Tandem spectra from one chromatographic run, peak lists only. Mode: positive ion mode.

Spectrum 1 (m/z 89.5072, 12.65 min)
BEGIN PEAKS
87.0039=999
86.0062=75
77.9984=62
END PEAKS

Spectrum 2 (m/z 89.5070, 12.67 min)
BEGIN PEAKS
88.0049=31
87.0041=999
86.0081=22
82.9965=21
77.9984=79
END PEAKS

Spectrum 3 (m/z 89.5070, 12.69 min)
BEGIN PEAKS
87.5043=41
87.0042=999
86.5054=30
86.0049=37
77.9985=92
END PEAKS

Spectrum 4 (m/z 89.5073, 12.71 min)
BEGIN PEAKS
87.0041=999
86.0064=22
82.9955=21
77.9991=66
END PEAKS

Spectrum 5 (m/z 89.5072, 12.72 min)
BEGIN PEAKS
87.0044=999
86.0058=43
77.9986=81
END PEAKS

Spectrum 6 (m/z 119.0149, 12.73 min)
BEGIN PEAKS
113.9631=999
112.9903=119
108.0121=93
106.0146=293
105.0145=612
104.9362=166
102.0245=102
98.0024=127
96.0081=323
95.9461=77
93.9592=123
91.0563=132
90.9877=123
89.9643=200
76.9345=153
END PEAKS

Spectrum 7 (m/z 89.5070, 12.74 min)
BEGIN PEAKS
88.0053=26
87.0040=999
86.0071=51
77.9989=89
END PEAKS

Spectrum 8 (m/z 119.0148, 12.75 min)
BEGIN PEAKS
116.9286=106
115.9648=120
114.0205=163
113.9620=274
111.9658=62
108.9592=53
107.0144=96
106.9639=144
105.0688=139
105.0144=432
103.0548=154
99.0119=255
97.0109=144
96.0092=999
94.0197=111
91.0531=183
90.8984=67
89.9647=115
87.0043=250
85.9446=72
END PEAKS

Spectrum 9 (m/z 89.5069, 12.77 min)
BEGIN PEAKS
88.0015=22
87.0038=999
86.0087=33
77.9980=75
END PEAKS

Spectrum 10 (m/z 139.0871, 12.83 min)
BEGIN PEAKS
139.0852=999
129.9868=98
128.9466=101
126.9884=116
123.9691=68
122.0767=90
121.0744=526
119.9519=139
117.9611=146
116.9719=45
115.9386=56
113.9652=45
111.0571=90
109.9409=131
109.0785=75
103.9406=71
103.1182=75
99.9499=364
95.9731=71
90.9463=304
83.9270=83
82.0260=101
END PEAKS

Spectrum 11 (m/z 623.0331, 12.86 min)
BEGIN PEAKS
623.0352=999
558.0233=281
540.0069=887
477.9905=318
475.9989=324
455.9917=375
413.9774=272
393.9702=532
351.9626=196
331.9556=426
289.9434=212
287.9515=241
285.9514=272
269.9375=342
267.9413=275
247.9327=520
246.9198=415
245.9362=576
243.9395=590
241.9467=275
212.9146=305
125.9919=178
END PEAKS

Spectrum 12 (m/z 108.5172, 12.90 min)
BEGIN PEAKS
97.0080=30
96.0085=702
95.0134=28
90.9475=21
87.0037=999
86.0057=86
77.9975=107
END PEAKS

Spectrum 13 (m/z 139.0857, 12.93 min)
BEGIN PEAKS
139.0863=999
133.9538=59
132.9581=80
131.9609=62
122.0811=86
121.0721=125
120.9423=53
117.9340=77
111.9728=110
111.9468=53
111.0558=71
110.0842=80
109.0777=80
108.0695=74
107.0624=65
100.9445=56
99.9474=104
95.9727=71
94.0597=56
90.9490=62
84.0433=74
80.0494=65
END PEAKS

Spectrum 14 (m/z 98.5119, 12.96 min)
BEGIN PEAKS
97.0095=99
96.0094=643
90.9475=60
89.0034=32
88.0059=48
87.0340=39
87.0039=999
86.0105=67
77.9988=30
END PEAKS

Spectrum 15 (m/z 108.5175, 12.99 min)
BEGIN PEAKS
105.0144=147
100.9275=24
99.9472=24
99.0124=86
97.0101=38
96.1123=20
96.0095=788
95.0618=20
95.0080=26
92.0444=33
90.9050=34
89.0581=29
87.0462=28
87.0050=999
86.0067=114
78.9684=21
77.9997=116
END PEAKS

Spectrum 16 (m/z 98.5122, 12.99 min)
BEGIN PEAKS
96.0086=999
90.9470=168
88.9504=47
88.0034=83
87.0043=805
77.9986=102
76.9990=51
END PEAKS

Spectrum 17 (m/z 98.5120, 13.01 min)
BEGIN PEAKS
96.0343=76
96.0086=843
88.0050=62
87.0042=999
END PEAKS

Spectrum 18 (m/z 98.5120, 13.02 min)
BEGIN PEAKS
96.0100=855
90.9448=72
87.0037=999
78.0002=117
END PEAKS

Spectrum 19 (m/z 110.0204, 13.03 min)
BEGIN PEAKS
108.0166=22
105.0139=66
100.0140=26
99.0129=59
97.0110=20
96.0095=831
95.0122=50
87.0046=999
86.0060=27
82.9960=33
77.9996=70
END PEAKS

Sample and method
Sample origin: Escherichia coli
Acquired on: maXis 4G
Preparation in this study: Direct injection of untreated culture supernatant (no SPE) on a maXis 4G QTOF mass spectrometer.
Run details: method: direct injection, maXis 4G; setting: American Gut bloom isolates; extract: untreated, no SPE; material: culture supernatant
Study: AMG Bloom Attack untreated supernatant
